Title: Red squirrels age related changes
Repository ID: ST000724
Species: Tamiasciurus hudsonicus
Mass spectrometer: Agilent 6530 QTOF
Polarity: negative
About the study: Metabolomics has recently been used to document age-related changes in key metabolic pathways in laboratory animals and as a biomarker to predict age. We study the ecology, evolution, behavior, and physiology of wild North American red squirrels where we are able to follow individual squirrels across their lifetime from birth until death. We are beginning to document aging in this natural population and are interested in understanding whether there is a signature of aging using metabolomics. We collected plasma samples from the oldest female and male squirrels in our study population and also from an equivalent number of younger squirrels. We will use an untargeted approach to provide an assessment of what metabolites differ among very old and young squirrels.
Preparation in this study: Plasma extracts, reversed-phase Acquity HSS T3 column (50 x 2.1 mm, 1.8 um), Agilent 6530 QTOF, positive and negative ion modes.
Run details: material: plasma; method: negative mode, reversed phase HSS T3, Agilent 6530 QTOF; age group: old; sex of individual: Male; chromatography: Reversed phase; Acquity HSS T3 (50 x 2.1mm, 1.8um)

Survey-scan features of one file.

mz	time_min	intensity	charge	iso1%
349.234	21.28	1.6e3	-	-
584.356	21.29	3.4e3	1	30
351.229	21.29	2.5e3	-	-
383.240	21.29	2.0e3	1	22
102.956	21.29	2.0e3	-	-
333.206	21.30	3.2e3	1	25
307.189	21.30	2.5e3	-	-
229.181	21.30	8.3e3	1	19
387.311	21.30	1.3e3	-	-
297.156	21.31	1.9e3	-	-
267.153	21.31	1.8e3	-	-
369.261	21.31	1.3e3	-	-
455.249	21.32	2.0e3	-	-
233.860	21.33	1.3e3	-	-
693.420	21.34	2.2e3	1	50
201.889	21.35	1.3e3	-	-
389.269	21.35	5.2e3	1	26
267.149	21.35	2.0e3	-	-
207.836	21.35	1.9e3	-	-
823.448	21.35	1.3e3	1	56
405.234	21.36	2.8e3	1	34
391.283	21.36	1.6e3	-	-
853.458	21.37	2.7e3	1	48
395.201	21.37	2.7e3	1	29
701.389	21.37	1.9e3	-	-
407.245	21.39	4.6e3	1	26
333.136	21.39	1.5e3	-	-
397.214	21.40	2.5e3	-	-
512.300	21.40	5.5e3	1	27
536.300	21.40	2.2e3	1	40
197.154	21.40	1.8e3	-	-
553.249	21.41	1.3e3	-	-
315.196	21.41	1.2e3	-	-
582.341	21.43	3.8e3	1	33
593.370	21.45	5.9e3	1	35
267.195	21.45	5.7e3	1	21
269.212	21.45	4.7e3	1	21
173.926	21.45	2.5e3	-	-
651.411	21.45	4.5e3	1	55
363.212	21.45	2.6e3	1	37
331.216	21.45	1.9e3	1	23
297.233	21.45	1.2e3	-	-
524.300	21.46	4.2e3	1	34
272.231	21.46	3.4e3	-	-
487.262	21.46	2.8e3	1	28
795.455	21.48	3.3e3	1	46
349.237	21.48	3.0e3	1	25
701.390	21.48	2.6e3	1	38
691.364	21.48	1.3e3	-	-
325.236	21.49	2.0e3	-	-
333.208	21.50	2.9e3	-	-
480.281	21.50	1.6e3	1	45
595.382	21.50	1.3e3	-	-
319.226	21.51	1.4e3	-	-
435.272	21.52	1.3e3	-	-
335.221	21.52	1.2e3	-	-
637.360	21.53	2.8e3	1	40
339.217	21.53	2.2e3	-	-
283.230	21.53	1.8e3	-	-
136.894	21.53	1.6e3	-	-
387.236	21.53	1.4e3	-	-
307.203	21.53	1.3e3	-	-
451.307	21.54	3.1e3	1	32
385.200	21.54	1.5e3	1	36
317.211	21.55	4.0e3	-	-
276.161	21.55	2.3e3	-	-
394.257	21.55	1.5e3	-	-
383.187	21.55	4.0e3	1	25
373.157	21.55	1.5e3	-	-
269.212	21.56	4.5e3	1	18
906.537	21.56	1.7e3	1	50
369.179	21.56	1.3e3	-	-
379.214	21.57	3.6e3	-	-
775.390	21.57	1.6e3	1	60
347.204	21.58	3.2e3	-	-
363.216	21.60	7.2e3	1	28
361.201	21.60	5.1e3	1	20
337.238	21.60	4.5e3	-	-
477.322	21.60	3.8e3	1	36
353.188	21.60	3.5e3	-	-
467.293	21.60	2.7e3	1	31
397.223	21.60	2.7e3	2	54
795.452	21.60	2.4e3	1	54
431.204	21.60	2.3e3	-	-
351.175	21.60	1.9e3	1	22
420.095	21.60	1.5e3	1	43
425.186	21.60	1.3e3	-	-
421.169	21.60	1.2e3	-	-
329.189	21.60	4.9e3	-	-
393.142	21.60	2.2e3	-	-
793.437	21.61	3.7e3	1	56
339.237	21.61	1.5e3	-	-
132.870	21.62	1.3e3	-	-
502.271	21.65	7.7e3	1	27
580.289	21.65	3.7e3	1	30
129.936	21.65	2.3e3	-	-
525.342	21.65	1.9e3	1	37
455.248	21.65	1.5e3	-	-
570.259	21.65	1.4e3	1	37
484.303	21.66	4.1e3	-	-
465.270	21.66	1.6e3	-	-
295.381	21.66	1.3e3	-	-
475.294	21.67	1.9e3	1	37
875.442	21.68	3.5e3	1	50
417.226	21.68	2.1e3	1	24
353.188	21.68	1.9e3	-	-
359.226	21.68	1.9e3	-	-
649.396	21.68	1.2e3	1	43
271.227	21.69	8.2e3	1	20
317.212	21.69	5.1e3	1	27
361.203	21.69	3.0e3	-	-
128.950	21.69	2.0e3	-	-
385.211	21.69	1.6e3	-	-
331.213	21.70	3.9e3	-	-
419.247	21.70	1.5e3	-	-
333.205	21.70	5.8e3	-	-
379.218	21.70	3.4e3	-	-
347.200	21.70	2.5e3	-	-
369.182	21.70	1.9e3	-	-
431.279	21.70	1.8e3	1	43
409.216	21.70	1.7e3	1	41
552.287	21.71	3.1e3	1	32
297.228	21.71	2.2e3	-	-
199.170	21.71	1.4e3	-	-
269.212	21.72	3.4e3	1	16
481.282	21.72	2.4e3	-	-
528.287	21.73	3.3e3	1	35
467.300	21.73	2.3e3	-	-
277.147	21.73	1.5e3	-	-
136.892	21.74	1.9e3	-	-
606.309	21.74	1.5e3	-	-
299.149	21.74	1.3e3	-	-
223.170	21.75	7.0e3	1	14
474.263	21.75	2.4e3	-	-
401.230	21.75	2.1e3	1	26
381.262	21.75	3.7e3	1	27
134.893	21.76	4.1e3	-	-
248.961	21.78	2.0e3	-	-
349.186	21.78	1.4e3	-	-
867.477	21.80	2.8e3	1	50
437.287	21.80	2.7e3	1	33
291.195	21.80	1.8e3	-	-
427.263	21.80	5.2e3	-	-
437.290	21.80	3.5e3	1	25
459.272	21.80	3.2e3	1	36
431.308	21.80	2.0e3	-	-
449.243	21.80	1.9e3	-	-
699.379	21.81	3.1e3	1	42
211.170	21.81	1.8e3	-	-
429.260	21.81	1.7e3	1	37
365.231	21.82	5.1e3	1	28
117.928	21.82	2.2e3	-	-
433.222	21.82	1.9e3	-	-
479.333	21.82	1.7e3	-	-
436.200	21.82	1.7e3	-	-
301.204	21.82	1.5e3	-	-
334.224	21.82	1.3e3	-	-
355.204	21.83	7.7e3	1	22
387.216	21.83	6.4e3	1	27
446.229	21.83	3.0e3	-	-
343.230	21.83	2.2e3	-	-
809.465	21.83	1.3e3	1	57
245.176	21.84	4.0e3	-	-
329.127	21.84	3.2e3	-	-
335.145	21.84	3.0e3	-	-
586.315	21.84	3.0e3	1	43
320.068	21.84	3.0e3	-	-
298.156	21.84	2.8e3	-	-
421.329	21.84	2.8e3	-	-
550.308	21.84	2.7e3	-	-
402.150	21.84	2.3e3	-	-
110.976	21.84	1.9e3	-	-
403.143	21.84	1.8e3	-	-
501.284	21.84	1.5e3	-	-
328.098	21.85	4.3e3	-	-
407.252	21.85	4.0e3	-	-
257.128	21.85	3.0e3	-	-
693.423	21.85	2.9e3	1	50
347.103	21.85	1.7e3	-	-
489.357	21.85	6.7e3	1	35
102.950	21.85	1.5e3	-	-
556.323	21.85	1.3e3	-	-
735.388	21.86	6.0e3	1	49
399.210	21.86	5.4e3	1	24
429.194	21.86	5.3e3	1	21
878.521	21.86	3.1e3	1	54
419.165	21.86	2.7e3	-	-
813.404	21.86	2.1e3	-	-
555.297	21.86	1.6e3	-	-
630.303	21.87	5.3e3	1	36
285.242	21.87	2.9e3	-	-
284.224	21.87	2.7e3	-	-
516.287	21.87	2.5e3	-	-
634.250	21.87	1.9e3	-	-
502.293	21.87	1.6e3	-	-
848.541	21.87	1.5e3	-	-
58.997	21.87	1.4e3	-	-
421.166	21.87	1.3e3	-	-
595.291	21.87	1.3e3	-	-
102.933	21.87	1.3e3	-	-
